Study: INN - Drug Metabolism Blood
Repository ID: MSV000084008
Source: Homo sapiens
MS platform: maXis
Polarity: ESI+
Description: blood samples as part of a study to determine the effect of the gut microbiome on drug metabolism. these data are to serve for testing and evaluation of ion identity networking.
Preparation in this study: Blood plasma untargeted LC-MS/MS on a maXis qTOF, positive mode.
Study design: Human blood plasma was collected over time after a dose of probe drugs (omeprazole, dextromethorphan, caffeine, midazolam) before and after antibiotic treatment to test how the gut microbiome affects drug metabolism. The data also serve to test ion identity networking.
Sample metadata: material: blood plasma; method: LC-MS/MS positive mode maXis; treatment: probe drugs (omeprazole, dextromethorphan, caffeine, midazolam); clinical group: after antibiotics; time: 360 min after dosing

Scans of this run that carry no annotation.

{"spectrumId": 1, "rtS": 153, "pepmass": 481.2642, "mz": [481.260, 317.151, 244.981, 159.092, 479.122, 226.910, 245.185, 412.005, 402.218, 100.951, 360.942, 281.999, 465.775, 403.164, 129.107, 456.967, 278.905, 86.096, 380.978, 376.108, 414.816, 210.903], "intensity": [100, 22, 14, 12, 10, 10, 10, 9, 9, 9, 9, 8, 8, 8, 7, 7, 7, 6, 6, 6, 6, 5]}

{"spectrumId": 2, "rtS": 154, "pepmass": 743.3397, "mz": [743.347, 230.081, 651.863, 735.869, 654.633, 718.830, 337.145, 736.379, 680.354, 614.521, 452.768, 738.005, 738.353, 320.175, 635.660, 178.107, 269.128, 551.207, 642.973, 657.967, 740.888, 209.083, 453.241, 538.848, 543.860, 497.195, 263.072, 383.177], "intensity": [100, 32, 32, 31, 30, 28, 27, 25, 24, 22, 20, 20, 20, 20, 20, 19, 19, 19, 19, 19, 18, 18, 17, 17, 17, 17, 16, 16]}

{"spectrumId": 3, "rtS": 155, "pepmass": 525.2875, "mz": [525.288, 351.022, 410.859, 354.987, 467.829, 344.911, 445.134, 364.939, 401.289, 487.874], "intensity": [100, 18, 11, 11, 10, 8, 7, 7, 7, 7]}

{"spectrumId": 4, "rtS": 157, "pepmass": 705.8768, "mz": [644.009, 201.121, 703.888, 645.025, 456.262, 589.318, 197.134, 686.386, 653.047, 555.871, 643.702, 477.834, 115.037, 412.222, 491.261, 498.238, 587.993, 228.136, 642.234, 204.088, 246.900, 274.091, 643.950, 208.141, 214.076, 173.133, 519.786, 657.386], "intensity": [100, 30, 14, 11, 8, 8, 7, 7, 7, 6, 6, 6, 6, 6, 6, 6, 6, 6, 6, 5, 5, 5, 5, 5, 5, 5, 5, 5]}

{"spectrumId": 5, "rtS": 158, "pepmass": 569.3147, "mz": [569.313, 353.231, 456.404, 322.939, 548.748, 540.769, 567.253, 173.135, 271.177, 228.137, 83.027, 567.487, 374.172, 461.029, 390.848, 390.917, 561.754, 518.012, 424.973, 315.021, 420.929, 526.966, 325.218, 308.881, 470.466, 456.982, 477.995], "intensity": [100, 20, 16, 15, 13, 13, 13, 12, 12, 11, 11, 11, 10, 10, 10, 9, 9, 9, 9, 8, 8, 8, 8, 7, 7, 7, 7]}

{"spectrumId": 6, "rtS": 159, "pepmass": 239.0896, "mz": [239.089, 150.971, 115.078, 216.915, 181.063], "intensity": [100, 15, 12, 9, 5]}

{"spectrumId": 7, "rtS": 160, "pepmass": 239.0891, "mz": [239.093, 120.084, 169.029, 150.115, 179.066], "intensity": [100, 14, 7, 6, 4]}

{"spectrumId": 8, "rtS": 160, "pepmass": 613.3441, "mz": [613.337, 80.951, 150.933, 609.976, 452.821, 173.129, 559.969, 609.325, 524.905, 100.079, 497.252, 551.983, 344.906, 389.074, 430.909, 410.939, 553.155, 433.971, 460.146], "intensity": [100, 15, 15, 14, 13, 12, 12, 12, 11, 10, 9, 8, 8, 8, 8, 7, 7, 6, 6]}

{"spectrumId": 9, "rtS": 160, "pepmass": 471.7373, "mz": [86.097, 132.104, 341.151, 352.992, 306.117, 435.185, 397.687, 296.141, 246.199, 311.111, 324.145, 159.093, 245.185, 87.101, 170.061, 228.035, 271.010, 319.118, 365.689, 246.112, 234.070, 278.103, 456.146, 384.977, 260.019, 456.693, 375.142, 463.199], "intensity": [100, 56, 23, 23, 19, 18, 18, 17, 16, 15, 15, 14, 14, 14, 14, 13, 13, 13, 13, 12, 12, 12, 12, 12, 11, 11, 11, 11]}

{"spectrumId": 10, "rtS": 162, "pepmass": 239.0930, "mz": [239.092, 179.074, 193.084, 180.079, 194.088, 120.991, 222.083], "intensity": [100, 48, 27, 11, 10, 8, 6]}

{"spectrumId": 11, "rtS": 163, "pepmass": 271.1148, "mz": [271.118, 135.003, 224.132, 220.049, 234.918], "intensity": [100, 8, 8, 7, 6]}

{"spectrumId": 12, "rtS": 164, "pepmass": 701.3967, "mz": [644.009, 701.399, 645.009, 564.923, 618.916, 625.055, 613.975, 293.206, 567.779, 508.087, 385.771, 510.926, 523.474, 420.746, 362.900, 503.891, 509.037, 602.990, 615.765, 522.042, 682.922, 674.172, 373.109, 528.895, 624.037, 655.973, 458.901, 525.745], "intensity": [100, 42, 21, 8, 8, 8, 7, 7, 6, 6, 6, 5, 5, 5, 5, 5, 4, 4, 4, 4, 4, 4, 4, 4, 4, 4, 3, 3]}

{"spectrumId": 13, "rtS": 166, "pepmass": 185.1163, "mz": [185.116, 181.130, 142.056, 145.002, 162.007, 163.109, 181.021, 101.945], "intensity": [100, 21, 13, 12, 9, 7, 7, 5]}

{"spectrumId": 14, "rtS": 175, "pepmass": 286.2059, "mz": [286.205, 85.030, 227.125, 216.926, 170.878, 185.935], "intensity": [100, 17, 16, 10, 9, 7]}

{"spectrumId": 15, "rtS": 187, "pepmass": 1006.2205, "mz": [644.016, 645.018, 643.962, 985.138, 722.639, 950.336, 461.124, 576.730, 763.634, 932.228, 871.365, 136.022, 326.167, 752.553, 563.275, 851.877, 857.780, 274.089, 637.819, 929.392, 204.112, 204.088, 643.895, 999.405, 549.197, 717.984, 944.960, 275.995], "intensity": [100, 14, 13, 12, 11, 9, 8, 8, 8, 8, 8, 7, 7, 7, 6, 6, 6, 6, 6, 6, 5, 5, 5, 5, 5, 5, 5, 5]}

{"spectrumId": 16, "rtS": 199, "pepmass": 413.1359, "mz": [142.938, 142.912, 413.131, 278.908, 368.151, 371.153, 144.934, 107.081, 154.002, 169.097, 330.128, 143.938, 270.133, 160.950, 253.918, 249.169, 254.196, 174.183, 341.948, 270.979, 179.110, 284.209], "intensity": [100, 15, 14, 6, 6, 6, 6, 5, 5, 5, 5, 5, 5, 4, 4, 4, 4, 4, 4, 4, 3, 3]}

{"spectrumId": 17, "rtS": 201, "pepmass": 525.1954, "mz": [443.141, 254.918, 485.163, 275.000, 254.954, 484.175, 222.874, 486.182, 236.946, 483.127, 142.938, 253.204, 466.165, 216.860, 425.116, 272.917, 522.326, 277.139, 461.156, 135.116, 132.986, 213.968, 200.901, 337.098, 487.059, 331.235, 507.197, 452.998], "intensity": [100, 26, 22, 20, 17, 16, 14, 13, 12, 11, 10, 10, 10, 10, 10, 10, 10, 9, 9, 8, 8, 8, 8, 8, 8, 8, 8, 8]}

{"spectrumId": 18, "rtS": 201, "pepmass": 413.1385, "mz": [142.939, 413.137, 214.167, 355.104, 411.301, 254.197, 160.943, 159.102, 308.002, 348.244, 311.037, 353.171, 273.136, 371.178, 396.219, 255.183, 336.009, 370.862, 393.297, 293.197, 160.123, 369.022, 266.046, 364.035, 139.108, 259.017, 275.114], "intensity": [100, 21, 16, 14, 13, 9, 9, 8, 8, 7, 7, 7, 6, 6, 6, 6, 6, 6, 6, 6, 5, 5, 4, 4, 4, 4, 3]}

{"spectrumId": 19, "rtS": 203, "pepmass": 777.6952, "mz": [731.689, 777.697, 604.786, 725.971, 445.275, 120.082, 732.696, 757.023, 758.350, 703.006, 169.092, 676.806, 559.689, 603.802, 689.067, 523.957, 672.024, 737.103, 587.526, 703.433, 318.136, 348.898, 350.976, 577.763, 645.263, 394.817, 424.806, 675.861], "intensity": [100, 41, 25, 22, 21, 18, 18, 17, 17, 17, 16, 16, 14, 14, 14, 13, 13, 13, 12, 12, 12, 12, 12, 12, 12, 11, 11, 11]}

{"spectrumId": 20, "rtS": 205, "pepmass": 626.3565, "mz": [623.035, 624.036, 414.305, 432.307, 622.036, 415.299, 399.321, 590.335, 229.162, 433.315, 381.309, 203.178, 248.924, 230.925, 255.927, 541.985, 241.945, 506.116, 321.258, 160.123, 455.981, 396.296, 605.206, 229.921, 243.934, 393.120, 559.029, 286.937], "intensity": [100, 38, 25, 14, 13, 11, 9, 7, 6, 6, 5, 5, 5, 5, 4, 4, 4, 4, 4, 4, 4, 4, 4, 3, 3, 3, 3, 3]}

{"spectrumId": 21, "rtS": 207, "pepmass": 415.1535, "mz": [142.939, 158.082, 339.278, 215.178, 161.134, 355.196, 245.144, 133.101, 94.074, 203.177, 415.148, 123.115, 262.927, 286.818, 328.059, 191.132, 160.984, 252.167, 399.327, 255.925, 321.247, 304.208, 410.903, 212.129, 413.142, 143.943, 299.145, 397.763], "intensity": [100, 28, 24, 22, 19, 11, 10, 9, 9, 9, 9, 8, 8, 8, 8, 8, 7, 7, 7, 7, 6, 6, 6, 5, 5, 5, 5, 5]}

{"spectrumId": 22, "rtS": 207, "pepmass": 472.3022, "mz": [164.921, 418.883, 149.097, 281.130, 431.123, 355.171, 227.091, 351.175, 450.032, 295.192, 457.048, 249.155, 394.010, 414.975, 442.731, 429.162], "intensity": [100, 92, 77, 71, 71, 69, 62, 60, 56, 54, 54, 50, 48, 40, 40, 37]}

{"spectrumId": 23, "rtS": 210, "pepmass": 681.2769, "mz": [299.139, 429.164, 300.146, 411.153, 562.789, 430.168, 354.082, 428.168, 482.204, 496.027, 211.126, 452.157, 506.062, 383.154, 649.250, 315.126, 337.108, 421.038, 361.120, 381.146, 561.542, 618.983, 401.091, 506.264, 513.194, 654.016, 407.243, 333.280], "intensity": [100, 93, 23, 14, 14, 14, 12, 11, 11, 11, 11, 10, 10, 10, 10, 10, 10, 10, 9, 9, 9, 9, 9, 9, 9, 9, 9, 8]}

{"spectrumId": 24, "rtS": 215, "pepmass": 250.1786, "mz": [250.179, 191.184, 233.163, 168.940, 193.084, 208.964, 239.089, 223.067, 210.934], "intensity": [100, 8, 6, 6, 6, 5, 4, 4, 3]}

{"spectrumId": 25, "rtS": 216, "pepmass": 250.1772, "mz": [250.181, 101.991, 223.061, 190.894, 145.000, 171.072, 80.949, 204.957, 169.067, 161.098], "intensity": [100, 9, 8, 7, 7, 7, 6, 5, 4, 3]}

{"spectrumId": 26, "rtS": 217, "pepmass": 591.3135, "mz": [591.321, 415.278, 199.022, 416.277, 433.295, 402.961, 505.962, 123.116, 253.895, 235.237, 415.837, 298.860, 429.783, 552.749, 316.889, 388.900, 438.259, 472.785, 506.855, 252.888, 499.002, 283.104, 343.171, 585.022, 331.997, 319.262, 478.805, 429.164], "intensity": [100, 37, 25, 16, 12, 11, 11, 10, 10, 9, 9, 8, 8, 8, 8, 8, 8, 8, 8, 8, 8, 8, 8, 7, 7, 7, 7, 7]}

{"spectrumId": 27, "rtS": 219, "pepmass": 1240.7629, "mz": [1240.775, 1208.462, 1236.315, 204.091, 1237.334, 1232.142, 1040.767, 1161.824, 410.208, 1145.562, 1233.530, 1157.849, 1189.045, 120.085, 1194.581, 191.105, 138.055, 772.839, 510.299, 1123.807, 459.708, 991.118, 1075.507, 1050.217, 1109.302, 155.158, 290.159, 136.076], "intensity": [100, 43, 36, 34, 34, 33, 31, 31, 30, 30, 27, 26, 26, 25, 25, 24, 23, 23, 23, 23, 22, 22, 22, 21, 21, 21, 21, 20]}

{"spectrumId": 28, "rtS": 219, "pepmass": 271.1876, "mz": [271.188, 195.137, 183.178, 188.917, 199.094, 256.260, 255.154, 116.986, 121.065, 201.042], "intensity": [100, 12, 10, 8, 6, 6, 6, 5, 4, 3]}

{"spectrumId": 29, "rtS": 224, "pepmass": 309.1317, "mz": [309.130, 150.096, 266.909, 269.070], "intensity": [100, 9, 7, 6]}

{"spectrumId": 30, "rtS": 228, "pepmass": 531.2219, "mz": [531.216, 355.187, 356.187, 324.221, 529.277, 355.129, 529.313, 494.241, 412.979, 473.302, 200.947, 332.215, 490.991, 485.221, 373.227, 373.160, 446.671, 123.117, 352.196, 341.211, 234.826, 392.475, 393.075], "intensity": [100, 28, 6, 5, 4, 4, 4, 4, 4, 4, 3, 3, 3, 3, 3, 3, 3, 3, 3, 3, 2, 2, 2]}

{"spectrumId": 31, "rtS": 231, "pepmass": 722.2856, "mz": [299.140, 418.142, 419.139, 300.145, 287.134, 406.141, 704.252, 705.296, 252.897, 331.106, 420.143, 405.195, 340.120, 636.905, 402.878, 485.010, 503.297, 720.428, 476.111, 650.923, 259.095, 130.963, 352.845, 436.137, 226.104, 518.931, 405.049, 418.092], "intensity": [100, 44, 26, 24, 20, 16, 15, 14, 13, 10, 10, 9, 9, 9, 9, 9, 9, 8, 8, 8, 8, 7, 7, 7, 7, 7, 7, 7]}

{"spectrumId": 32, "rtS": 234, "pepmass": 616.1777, "mz": [616.172, 557.161, 498.145, 539.997, 269.935, 614.172, 271.924, 378.824, 267.940, 329.956, 336.134, 369.968, 556.171, 573.170, 582.224, 598.639, 605.769, 264.964, 210.919, 165.943, 179.105, 241.100, 361.130, 581.854, 577.979, 371.980, 558.170, 457.858], "intensity": [100, 17, 13, 6, 6, 5, 4, 4, 4, 4, 4, 4, 4, 4, 4, 4, 4, 4, 4, 3, 3, 3, 3, 3, 3, 3, 3, 3]}

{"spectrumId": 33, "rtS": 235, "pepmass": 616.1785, "mz": [616.176, 557.164, 614.179, 540.000, 498.148, 558.162, 555.163, 253.962, 602.929, 543.154, 359.283, 559.167, 254.926, 320.262, 494.000, 268.989, 265.949, 359.658, 497.132, 489.171, 602.030, 267.942, 287.955, 326.780, 568.015, 186.957, 334.935, 396.106], "intensity": [100, 17, 10, 7, 6, 5, 4, 3, 3, 3, 3, 3, 3, 2, 2, 2, 2, 2, 2, 2, 2, 2, 2, 2, 2, 2, 2, 2]}

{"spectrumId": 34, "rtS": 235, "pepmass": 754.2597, "mz": [299.139, 584.265, 450.117, 585.265, 300.145, 468.125, 287.136, 286.135, 736.261, 452.119, 451.116, 540.188, 644.006, 615.304, 148.036, 271.147, 285.085, 440.104, 586.256, 240.133, 347.105, 438.106, 299.103, 450.856, 657.068, 581.269, 556.737, 582.252], "intensity": [100, 99, 62, 50, 35, 28, 14, 13, 13, 13, 12, 12, 10, 9, 8, 8, 8, 8, 8, 8, 8, 8, 8, 8, 8, 7, 7, 7]}

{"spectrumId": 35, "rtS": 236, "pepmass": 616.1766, "mz": [616.177, 557.159, 498.145, 614.184, 558.182, 287.949, 559.169, 499.158, 131.072, 333.950, 497.154, 547.159, 207.962, 317.117, 419.029, 269.928, 335.215, 350.951, 254.922, 597.006, 404.912, 455.989, 131.961, 225.924, 493.734, 500.144, 529.169, 477.989], "intensity": [100, 18, 9, 6, 4, 3, 3, 3, 2, 2, 2, 2, 2, 2, 2, 2, 2, 2, 2, 1, 1, 1, 1, 1, 1, 1, 1, 1]}

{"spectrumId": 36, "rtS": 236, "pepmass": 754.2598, "mz": [299.137, 585.265, 584.268, 450.110, 468.123, 300.145, 586.265, 287.133, 286.128, 667.877, 536.363, 438.125, 439.123, 602.501, 452.097, 267.922, 374.122, 283.109, 465.120, 227.114, 293.218, 298.134, 534.015, 221.960, 454.110, 226.953, 487.984, 485.097], "intensity": [100, 40, 35, 22, 22, 22, 18, 16, 16, 14, 13, 12, 12, 12, 11, 11, 11, 9, 9, 9, 9, 9, 9, 9, 9, 9, 8, 8]}

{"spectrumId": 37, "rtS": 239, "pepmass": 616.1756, "mz": [616.177, 557.163, 498.152, 558.167, 614.177, 614.040, 499.151, 559.184, 135.010, 533.492, 413.240, 232.914, 335.123, 554.991, 555.163, 555.194, 180.100, 206.970, 442.273, 540.000, 613.261, 390.873, 605.222, 272.931, 497.137, 530.174, 227.993, 408.339], "intensity": [100, 26, 12, 6, 5, 4, 4, 3, 3, 3, 3, 3, 2, 2, 2, 2, 2, 2, 2, 2, 2, 2, 2, 2, 2, 2, 2, 2]}

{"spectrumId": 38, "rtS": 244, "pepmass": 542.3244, "mz": [542.328, 184.073, 104.107, 540.303, 481.233, 86.101, 482.249], "intensity": [100, 68, 35, 5, 4, 3, 3]}

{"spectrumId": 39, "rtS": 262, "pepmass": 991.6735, "mz": [496.339, 991.679, 518.323, 184.071, 104.109, 497.343, 478.333, 544.333, 599.435, 479.331, 846.144, 105.110, 459.242, 946.525], "intensity": [100, 69, 19, 14, 14, 12, 7, 6, 4, 4, 3, 3, 3, 3]}

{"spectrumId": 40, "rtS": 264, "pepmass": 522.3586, "mz": [184.074, 522.357, 185.078, 104.109, 519.336, 463.215, 460.250, 505.359], "intensity": [100, 35, 10, 7, 5, 4, 4, 3]}

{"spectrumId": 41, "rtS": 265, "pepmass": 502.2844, "mz": [459.248, 460.253, 339.287, 441.233, 461.259, 340.297, 379.285, 361.277, 146.001, 265.260, 373.228, 398.988, 499.299, 266.866, 457.272, 442.247, 195.000, 380.285, 443.261, 410.861, 436.931, 500.304], "intensity": [100, 38, 26, 22, 16, 10, 7, 7, 5, 5, 5, 5, 5, 5, 5, 5, 4, 4, 4, 3, 3, 3]}

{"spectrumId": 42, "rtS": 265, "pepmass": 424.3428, "mz": [424.342, 220.936, 190.961, 85.030, 192.960, 422.207, 202.042, 322.308, 408.971, 366.267, 281.177, 318.062, 265.156, 417.804, 167.146, 341.834, 306.754], "intensity": [100, 20, 15, 12, 12, 12, 12, 11, 10, 9, 8, 7, 7, 7, 5, 5, 5]}

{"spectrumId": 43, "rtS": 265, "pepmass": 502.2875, "mz": [459.247, 502.286, 460.256, 461.253, 106.046, 195.003, 120.964, 193.082, 499.335, 258.109, 379.285, 333.968, 441.216, 195.067, 104.106, 241.100, 445.275, 473.081, 233.153, 338.884, 355.149, 499.284, 363.292, 482.345, 339.285], "intensity": [100, 74, 22, 10, 8, 8, 7, 6, 6, 6, 5, 5, 5, 4, 4, 4, 4, 4, 4, 4, 4, 4, 3, 3, 3]}

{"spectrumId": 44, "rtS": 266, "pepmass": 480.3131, "mz": [339.290, 104.109, 184.073, 340.300, 216.078, 477.322, 416.223, 478.327, 273.053, 325.250, 419.273, 463.338, 241.102, 436.753, 314.780, 188.059, 421.149, 281.990, 463.299, 214.802, 165.150, 240.182, 308.046, 308.298, 462.291, 166.065, 337.266, 313.289], "intensity": [100, 49, 35, 18, 17, 17, 14, 13, 10, 10, 9, 9, 8, 8, 8, 8, 8, 8, 8, 7, 7, 7, 7, 7, 6, 6, 6, 5]}

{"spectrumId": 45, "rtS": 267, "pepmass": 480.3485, "mz": [480.349, 339.291, 104.109, 184.074, 462.306, 419.267, 240.100, 308.298, 399.166, 206.120, 216.057, 286.744, 183.988, 132.931, 431.418, 460.397, 142.029, 155.016, 86.100, 178.133, 124.999, 105.111, 321.206, 337.276, 395.048, 248.989, 173.013, 182.023], "intensity": [100, 37, 28, 21, 17, 9, 9, 6, 6, 6, 6, 6, 5, 5, 5, 5, 5, 5, 5, 5, 4, 4, 4, 4, 4, 4, 4, 4]}

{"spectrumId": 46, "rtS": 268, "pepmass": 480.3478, "mz": [480.347, 339.288, 104.109, 184.071, 340.291, 181.026, 240.104, 462.319, 329.029, 424.803, 155.011, 223.961, 347.297, 443.711, 411.240, 477.303, 167.105, 445.318, 86.089, 314.838, 321.246, 395.185, 424.123, 478.302, 123.044, 245.157, 280.893, 308.297], "intensity": [100, 39, 15, 11, 8, 6, 6, 6, 5, 5, 5, 5, 4, 4, 4, 4, 4, 4, 4, 3, 3, 3, 3, 3, 3, 3, 3, 3]}

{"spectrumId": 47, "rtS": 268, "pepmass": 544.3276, "mz": [485.266, 104.108, 184.075, 486.261, 105.114, 449.962, 502.254, 482.008, 86.097, 327.182, 395.123, 441.245, 518.258, 262.898, 381.459, 439.377, 487.269, 302.131, 357.148, 339.293, 512.285, 541.336, 336.771, 440.096, 266.041, 474.406, 542.332, 540.656], "intensity": [100, 78, 61, 32, 17, 13, 13, 12, 12, 12, 12, 12, 12, 11, 11, 11, 11, 11, 11, 10, 9, 9, 9, 8, 8, 8, 7, 6]}

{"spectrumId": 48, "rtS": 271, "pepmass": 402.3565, "mz": [283.265, 402.361, 382.192, 284.266, 305.939, 347.989, 267.132, 192.878, 283.203, 221.132, 264.057, 277.078, 400.335, 286.350, 204.099, 272.865, 383.150, 351.298, 359.992, 286.274, 258.121, 339.077, 343.156], "intensity": [100, 75, 10, 9, 8, 7, 6, 5, 5, 5, 5, 5, 5, 5, 4, 4, 4, 4, 4, 4, 4, 4, 3]}

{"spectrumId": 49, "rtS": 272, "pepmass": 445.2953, "mz": [445.292, 271.207, 253.192, 272.207, 254.202, 427.276, 159.113, 283.241, 436.526, 399.303, 171.117, 271.163, 95.091, 110.013, 261.152, 421.264, 185.987, 160.119, 169.099, 187.046, 273.192, 135.116, 165.124, 195.088, 333.290, 211.146, 163.063, 361.030], "intensity": [100, 81, 28, 18, 15, 10, 8, 8, 8, 8, 7, 7, 6, 6, 6, 6, 5, 5, 5, 5, 5, 5, 5, 5, 5, 5, 5, 5]}

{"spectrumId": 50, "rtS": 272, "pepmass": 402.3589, "mz": [283.263, 402.354, 400.337, 284.265, 240.242, 387.143, 315.352, 287.970, 273.192, 264.266, 242.896, 271.838, 285.271, 327.157, 342.232, 314.841, 375.303, 278.965, 121.101, 337.191, 283.925], "intensity": [100, 83, 27, 22, 8, 7, 6, 6, 6, 6, 5, 5, 5, 5, 5, 4, 4, 4, 4, 3, 3]}

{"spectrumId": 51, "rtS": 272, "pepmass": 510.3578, "mz": [510.363, 104.108, 508.376, 184.070, 125.000, 467.269, 470.864, 185.083, 429.524, 217.956, 258.107, 391.950, 196.008, 492.362, 494.367, 140.065, 429.117, 449.280, 481.800, 352.269, 481.254, 309.282, 340.901, 451.146, 506.047, 507.370, 320.879, 271.206], "intensity": [100, 82, 71, 70, 32, 24, 17, 17, 13, 13, 12, 12, 11, 11, 11, 11, 11, 11, 11, 10, 10, 9, 9, 9, 9, 8, 8, 8]}
